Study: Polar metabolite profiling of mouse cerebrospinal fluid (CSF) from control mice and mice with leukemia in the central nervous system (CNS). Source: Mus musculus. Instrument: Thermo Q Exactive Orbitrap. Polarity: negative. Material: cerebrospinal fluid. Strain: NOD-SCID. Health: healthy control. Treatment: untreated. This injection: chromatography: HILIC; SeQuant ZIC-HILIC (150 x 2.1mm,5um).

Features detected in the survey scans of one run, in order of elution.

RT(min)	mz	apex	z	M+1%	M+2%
9.07	155.035	1.7e6	-	-	-
9.07	320.063	1.4e6	-	-	-
9.07	342.082	1.2e6	-	-	-
9.07	407.084	1.0e6	-	-	-
9.07	214.049	9.3e5	-	-	-
9.07	170.046	8.6e5	-	-	-
9.07	246.062	8.2e5	-	-	-
9.07	527.043	7.9e5	-	-	-
9.07	273.073	7.3e5	-	-	-
9.07	202.036	6.9e5	-	-	-
9.07	84.770	6.7e5	-	-	-
9.07	261.025	6.5e5	-	-	-
9.07	381.104	6.4e5	-	-	-
9.07	248.049	6.1e5	-	-	-
9.07	455.050	5.2e5	-	-	-
9.07	319.079	4.4e5	-	-	-
9.07	553.122	4.3e5	-	-	-
9.07	513.108	4.2e5	-	-	-
9.07	427.091	4.1e5	-	-	-
9.07	453.089	3.9e5	-	-	-
9.07	351.084	3.9e5	-	-	-
9.09	161.046	4.4e6	-	-	-
9.09	352.094	3.1e6	-	-	-
9.09	351.094	2.7e6	-	-	-
9.09	142.015	2.4e6	-	-	-
9.09	193.035	2.1e6	-	-	-
9.09	165.097	1.3e6	-	-	-
9.09	403.053	1.0e6	-	-	-
9.09	95.014	8.2e5	-	-	-
9.09	130.015	7.9e5	-	-	-
9.09	169.062	7.4e5	-	-	-
9.09	104.035	7.4e5	-	-	-
9.09	380.065	7.4e5	-	-	-
9.09	383.064	7.0e5	-	-	-
9.09	397.080	6.3e5	-	-	-
9.09	245.078	6.1e5	-	-	-
9.09	366.074	5.7e5	-	-	-
9.09	356.009	5.6e5	-	-	-
9.09	163.014	5.5e5	-	-	-
9.09	441.095	5.5e5	-	-	-
9.09	118.023	5.5e5	-	-	-
9.09	469.101	5.2e5	-	-	-
9.09	417.068	4.9e5	-	-	-
9.09	256.046	4.4e5	-	-	-
9.09	177.004	4.4e5	-	-	-
9.09	333.084	4.3e5	-	-	-
9.09	271.057	4.0e5	-	-	-
9.09	349.040	3.8e5	-	-	-
9.11	309.916	1.1e6	-	-	-
9.11	284.041	7.9e5	-	-	-
9.12	125.024	3.9e6	-	-	-
9.12	263.041	2.4e6	-	-	-
9.12	131.035	1.7e6	-	-	-
9.12	428.030	1.7e6	-	-	-
9.12	354.093	1.5e6	1	23	-
9.12	453.106	1.5e6	-	-	-
9.12	249.025	1.3e6	-	-	-
9.12	145.009	1.2e6	-	-	-
9.12	222.999	1.0e6	-	-	-
9.12	122.025	9.6e5	-	-	-
9.12	149.046	8.3e5	-	-	-
9.12	453.070	8.3e5	-	-	-
9.12	293.069	7.8e5	-	-	-
9.12	163.061	7.4e5	-	-	-
9.12	352.069	7.4e5	-	-	-
9.12	359.120	6.7e5	-	-	-
9.12	160.033	6.0e5	-	-	-
9.12	244.046	5.8e5	-	-	-
9.12	232.046	5.7e5	-	-	-
9.12	127.040	5.7e5	-	-	-
9.12	392.065	5.7e5	-	-	-
9.12	318.083	4.9e5	-	-	-
9.12	171.041	4.4e5	-	-	-
9.12	290.052	4.4e5	-	-	-
9.12	239.020	4.2e5	-	-	-
9.12	337.079	4.1e5	-	-	-
9.12	401.073	4.1e5	-	-	-
9.12	452.110	3.9e5	-	-	-
9.12	350.053	3.8e5	-	-	-
9.14	367.070	2.5e6	1	18	13
9.14	411.096	2.1e6	-	-	-
9.14	497.096	9.1e5	-	-	-
9.15	438.094	3.3e6	-	-	-
9.15	381.085	2.1e6	1	16	-
9.15	347.063	1.5e6	-	-	-
9.15	376.061	1.0e6	-	-	-
9.15	192.052	9.7e5	-	-	-
9.15	361.078	9.1e5	-	-	-
9.15	391.053	8.9e5	-	-	-
9.15	466.089	7.5e5	-	-	-
9.15	451.090	7.4e5	-	-	-
9.15	421.080	7.4e5	-	-	-
9.15	523.112	7.3e5	-	-	-
9.15	180.060	6.9e5	-	-	-
9.15	457.084	6.1e5	-	-	-
9.15	406.100	6.1e5	-	-	-
9.15	367.106	6.1e5	-	-	-
9.15	253.057	6.0e5	-	-	-
9.15	363.057	6.0e5	-	-	-
9.15	433.044	5.7e5	-	-	-
9.15	366.086	5.6e5	-	-	-
9.15	549.091	5.5e5	-	-	-
9.15	267.072	5.3e5	-	-	-
9.15	281.031	5.2e5	-	-	-
9.15	465.105	5.2e5	-	-	-
9.15	391.069	5.0e5	-	-	-
9.15	299.041	4.9e5	-	-	-
9.15	365.073	4.9e5	-	-	-
9.15	333.064	4.6e5	-	-	-
9.15	307.989	3.8e5	-	-	-
9.15	248.078	3.8e5	-	-	-
9.17	377.054	1.6e6	-	-	-
9.17	140.035	2.2e6	-	-	-
9.17	385.042	1.4e6	1	24	-
9.17	418.068	1.4e6	-	-	-
9.17	323.079	9.0e5	-	-	-
9.17	325.059	7.9e5	-	-	-
9.17	269.014	7.5e5	-	-	-
9.17	243.051	4.2e5	-	-	-
9.17	447.079	3.9e5	-	-	-
9.17	280.057	3.9e5	-	-	-
9.19	322.087	7.6e5	-	-	-
9.20	437.075	2.0e6	1	14	-
9.20	158.046	1.6e6	-	-	-
9.20	266.088	1.4e6	-	-	-
9.20	325.126	1.4e6	-	-	-
9.20	389.054	1.2e6	-	-	-
9.20	407.064	9.1e5	-	-	-
9.20	278.057	9.1e5	-	-	-
9.20	282.062	9.0e5	-	-	-
9.20	260.041	7.7e5	-	-	-
9.20	154.062	6.8e5	-	-	-
9.20	151.004	6.6e5	-	-	-
9.20	151.994	5.9e5	-	-	-
9.20	481.101	5.6e5	-	-	-
9.20	156.996	5.5e5	-	-	-
9.20	97.030	5.4e5	-	-	-
9.20	155.018	4.8e5	-	-	-
9.20	213.041	4.7e5	-	-	-
9.20	393.104	3.9e5	-	-	-
9.22	334.059	5.3e5	-	-	-
9.23	379.070	3.4e6	1	9	-
9.23	153.031	1.8e6	-	-	-
9.23	135.026	1.2e6	-	-	-
9.23	202.072	1.1e6	-	-	-
9.23	353.993	1.1e6	1	22	-
9.23	417.049	9.9e5	-	-	-
9.23	339.036	8.9e5	-	-	-
9.23	378.074	8.8e5	-	-	-
9.23	173.046	8.3e5	-	-	-
9.23	364.070	5.6e5	-	-	-
9.23	179.046	4.5e5	-	-	-
9.23	388.058	4.0e5	-	-	-
9.23	437.058	3.9e5	-	-	-
9.23	372.050	3.8e5	-	-	-
9.25	357.047	1.9e6	-	-	-
9.25	399.024	3.9e5	-	-	-
9.25	465.070	1.6e6	-	-	-
9.25	115.040	1.3e6	-	-	-
9.25	86.025	1.0e6	-	-	-
9.25	145.068	9.1e5	-	-	-
9.25	112.040	9.1e5	-	-	-
9.25	156.030	6.4e5	-	-	-
9.25	181.039	5.5e5	-	-	-
9.25	464.073	5.0e5	-	-	-
9.25	346.057	4.1e5	-	-	-
9.28	445.044	1.8e6	1	14	-
9.28	305.033	1.7e6	-	-	-
9.28	165.020	1.1e6	-	-	-
9.28	328.068	9.1e5	-	-	-
9.28	125.007	6.8e5	-	-	-
9.28	125.036	5.8e5	-	-	-
9.28	172.062	4.5e5	-	-	-
9.31	195.051	3.5e6	-	-	-
9.31	264.073	3.3e6	1	11	-
9.31	383.047	3.1e6	1	10	-
9.31	141.020	2.9e6	-	-	-
9.31	109.041	2.5e6	-	-	-
9.31	160.062	1.8e6	-	-	-
9.31	130.999	1.7e6	-	-	-
9.31	390.037	1.4e6	-	-	-
9.31	157.014	1.4e6	-	-	-
9.31	146.059	1.1e6	-	-	-
9.31	145.068	9.6e5	-	-	-
9.31	364.042	7.3e5	-	-	-
9.31	123.009	6.8e5	-	-	-
9.31	87.045	6.7e5	-	-	-
9.31	166.054	6.0e5	-	-	-
9.31	425.004	5.8e5	-	-	-
9.31	168.030	5.7e5	-	-	-
9.31	269.031	4.7e5	-	-	-
9.31	190.072	4.6e5	-	-	-
9.31	417.060	4.4e5	-	-	-
9.31	204.051	4.2e5	-	-	-
9.31	289.037	3.8e5	-	-	-
9.33	142.051	1.3e6	-	-	-
9.33	113.036	1.0e6	-	-	-
9.33	135.036	1.0e6	-	-	-
9.33	395.064	1.0e6	-	-	-
9.33	181.062	5.7e5	-	-	-
9.33	342.062	4.4e5	-	-	-
9.33	444.047	4.0e5	-	-	-
9.36	121.041	1.9e6	-	-	-
9.36	319.048	1.8e6	-	-	-
9.36	341.073	1.4e6	-	-	-
9.36	277.038	1.3e6	-	-	-
9.36	130.051	1.1e6	-	-	-
9.36	369.057	1.1e6	1	7	-
9.36	126.003	9.4e5	-	-	-
9.36	393.079	8.3e5	-	-	-
9.36	449.075	6.9e5	1	9	-
9.36	163.052	6.3e5	-	-	-
9.36	125.011	5.8e5	-	-	-
9.36	302.100	4.9e5	-	-	-
9.36	183.030	4.8e5	-	-	-
9.36	288.073	4.1e5	-	-	-
9.36	318.052	4.0e5	-	-	-
9.36	111.020	3.8e5	-	-	-
9.38	300.073	5.8e5	-	-	-
9.39	175.016	1.9e6	-	-	-
9.39	300.040	1.1e6	-	-	-
9.39	147.056	6.6e5	-	-	-
9.41	349.060	2.5e6	1	17	-
9.41	374.042	2.2e6	-	-	-
9.41	347.043	1.9e6	-	-	-
9.41	131.046	7.4e5	-	-	-
9.41	191.011	7.0e5	-	-	-
9.41	348.063	6.9e5	-	-	-
9.41	366.069	5.0e5	-	-	-
9.41	166.070	4.7e5	-	-	-
9.41	172.025	4.2e5	-	-	-
9.44	379.053	8.0e5	-	-	-
9.44	316.036	7.8e5	-	-	-
9.44	174.017	7.2e5	-	-	-
9.44	145.020	5.5e5	-	-	-
9.44	211.002	5.0e5	-	-	-
9.44	133.041	4.5e5	-	-	-
9.44	94.030	4.0e5	-	-	-
9.46	339.058	3.7e6	1	15	5
9.46	351.057	2.9e6	-	-	-
9.46	355.052	1.8e6	-	-	-
9.46	429.049	3.9e5	-	-	-
9.46	165.067	4.4e6	-	-	-
9.46	135.056	3.6e6	-	-	-
9.46	123.056	3.6e6	-	-	-
9.46	317.033	2.8e6	1	14	-
9.46	187.025	2.7e6	-	-	-
9.46	175.017	2.3e6	-	-	-
9.46	80.965	1.8e6	-	-	-
9.46	153.067	1.7e6	-	-	-
9.46	175.019	1.5e6	-	-	-
9.46	112.052	1.5e6	-	-	-
9.46	359.043	1.4e6	-	-	-
9.46	349.042	1.2e6	-	-	-
9.46	171.030	1.2e6	-	-	-
9.46	423.079	1.1e6	1	26	-
9.46	201.021	1.0e6	-	-	-
9.46	421.063	9.4e5	-	-	-
9.46	297.026	8.3e5	-	-	-
9.46	175.086	7.7e5	-	-	-
9.46	175.036	7.5e5	-	-	-
9.46	345.028	7.3e5	-	-	-
9.46	278.999	7.2e5	-	-	-
9.46	139.051	6.7e5	-	-	-
9.46	377.054	6.2e5	-	-	-
9.46	387.038	6.2e5	-	-	-
9.46	373.041	6.0e5	-	-	-
9.46	358.048	5.3e5	-	-	-
9.46	203.056	4.7e5	-	-	-
9.46	431.065	4.5e5	-	-	-
9.46	221.030	4.2e5	-	-	-
9.46	265.020	4.0e5	-	-	-
9.46	174.041	4.0e5	-	-	-
9.46	212.057	3.9e5	-	-	-
9.49	82.030	1.6e6	-	-	-
9.49	186.004	1.1e6	-	-	-
9.49	228.052	6.8e5	-	-	-
9.49	100.988	6.1e5	-	-	-
9.49	507.080	5.4e5	-	-	-
9.49	184.062	5.4e5	-	-	-
9.49	394.064	4.1e5	-	-	-
9.49	263.088	4.1e5	-	-	-
9.49	149.036	4.0e5	-	-	-
9.49	179.046	3.8e5	-	-	-
9.49	107.024	3.8e5	-	-	-
9.52	380.093	2.5e6	1	23	-
9.52	200.057	2.0e6	-	-	-
9.52	152.035	9.0e5	-	-	-
9.52	174.964	5.0e5	-	-	-
9.52	177.067	4.0e5	-	-	-
9.52	175.051	3.8e5	-	-	-
9.54	563.987	1.2e6	-	-	-
9.54	226.036	1.1e6	-	-	-
9.54	364.992	9.4e5	1	26	5
9.54	327.048	9.0e5	1	9	-
9.54	382.025	4.2e5	-	-	-
9.54	385.063	3.3e6	1	10	-
9.54	329.052	1.9e6	-	-	-
9.54	257.982	1.7e6	-	-	-
9.54	145.051	1.6e6	-	-	-
9.54	225.100	1.3e6	-	-	-
9.54	393.049	8.4e5	-	-	-
9.54	259.985	8.4e5	-	-	-
9.54	391.089	8.2e5	-	-	-
9.54	453.102	7.5e5	-	-	-
9.54	275.022	7.4e5	-	-	-
9.54	188.057	6.8e5	-	-	-
9.54	324.066	6.7e5	-	-	-
9.54	345.047	6.2e5	-	-	-
9.54	135.025	5.6e5	-	-	-
9.54	166.051	5.4e5	-	-	-
9.54	246.062	4.3e5	-	-	-
9.54	570.998	4.2e5	-	-	-
9.54	304.037	4.2e5	-	-	-
9.54	276.044	3.8e5	-	-	-
9.56	406.010	2.1e6	1	16	-
9.57	169.014	2.6e6	-	-	-
9.57	262.076	9.9e5	-	-	-
9.57	211.025	9.8e5	-	-	-
9.57	189.041	7.0e5	-	-	-
9.57	197.978	6.0e5	-	-	-
9.57	218.067	5.4e5	-	-	-
9.57	271.987	4.8e5	-	-	-
9.57	255.062	4.4e5	-	-	-
9.57	118.999	4.1e5	-	-	-
9.60	345.058	1.9e6	1	16	-
9.60	321.028	7.8e5	-	-	-
9.60	165.019	5.8e5	-	-	-
9.60	244.046	5.3e5	-	-	-
9.60	348.058	4.8e5	-	-	-
9.62	291.072	4.5e6	1	12	6
9.62	396.999	1.9e6	-	-	-
9.62	332.031	1.1e6	-	-	-
9.62	185.987	8.1e5	-	-	-
9.62	255.015	8.0e5	-	-	-
9.62	380.037	4.6e5	-	-	-
9.62	343.031	4.3e5	-	-	-
9.62	219.176	3.9e5	-	-	-
9.64	460.961	3.9e5	-	-	-
9.65	177.041	1.7e6	-	-	-
9.65	243.015	1.6e6	-	-	-
9.65	153.019	1.2e6	-	-	-
9.65	315.036	6.7e5	-	-	-
9.65	197.979	4.9e5	-	-	-
9.65	337.078	4.9e5	-	-	-
9.65	324.094	4.3e5	-	-	-
9.65	337.089	4.2e5	-	-	-
9.65	186.041	4.2e5	-	-	-
9.67	422.004	1.6e6	1	17	-
9.67	589.027	1.1e6	1	19	-
9.68	333.028	4.7e6	1	11	-
9.68	309.019	1.8e6	1	18	-
9.68	465.070	1.5e6	1	16	-
9.68	350.042	9.5e5	-	-	-
9.68	183.030	8.4e5	-	-	-
9.68	463.054	7.9e5	-	-	-
9.68	205.036	6.9e5	-	-	-
9.68	435.060	6.8e5	-	-	-
9.68	481.065	4.3e5	-	-	-
9.68	381.068	4.1e5	-	-	-
9.68	129.014	3.9e5	-	-	-
9.70	401.058	3.7e6	1	13	-
9.70	351.038	3.2e6	1	12	-
9.70	381.049	1.9e6	-	-	-
9.70	408.048	1.8e6	-	-	-
9.70	383.064	1.1e6	-	-	-
9.70	278.052	6.3e5	-	-	-
9.70	292.068	2.6e6	-	-	-
9.70	427.054	1.8e6	-	-	-
9.70	174.077	1.1e6	-	-	-
9.70	495.081	6.7e5	-	-	-
9.70	207.015	6.0e5	-	-	-
9.70	382.101	5.8e5	-	-	-
9.70	288.084	5.3e5	-	-	-
9.70	164.036	5.0e5	-	-	-
9.70	464.073	4.6e5	-	-	-
9.70	102.020	4.1e5	-	-	-
9.70	439.091	3.9e5	-	-	-
9.70	128.007	3.9e5	-	-	-
9.70	305.071	3.9e5	-	-	-
9.73	74.025	2.9e6	-	-	-
9.73	135.026	5.4e5	-	-	-
9.73	523.075	5.4e5	-	-	-
9.73	197.996	4.9e5	-	-	-
9.73	100.987	4.2e5	-	-	-
9.73	426.058	3.8e5	-	-	-
9.76	405.068	4.1e6	-	-	-
9.76	321.047	3.6e6	1	13	-
9.76	304.068	2.9e6	-	-	-
9.76	259.046	1.6e6	1	4	-
9.76	271.046	1.3e6	-	-	-
9.76	219.051	1.3e6	-	-	-
9.76	257.031	1.2e6	-	-	-
9.76	397.044	1.0e6	-	-	-
9.76	297.883	7.1e5	-	-	-
9.76	108.042	4.8e5	-	-	-
9.76	88.012	4.3e5	-	-	-
9.76	380.052	3.9e5	-	-	-
9.76	239.020	3.8e5	-	-	-
9.78	295.067	7.4e5	-	-	-
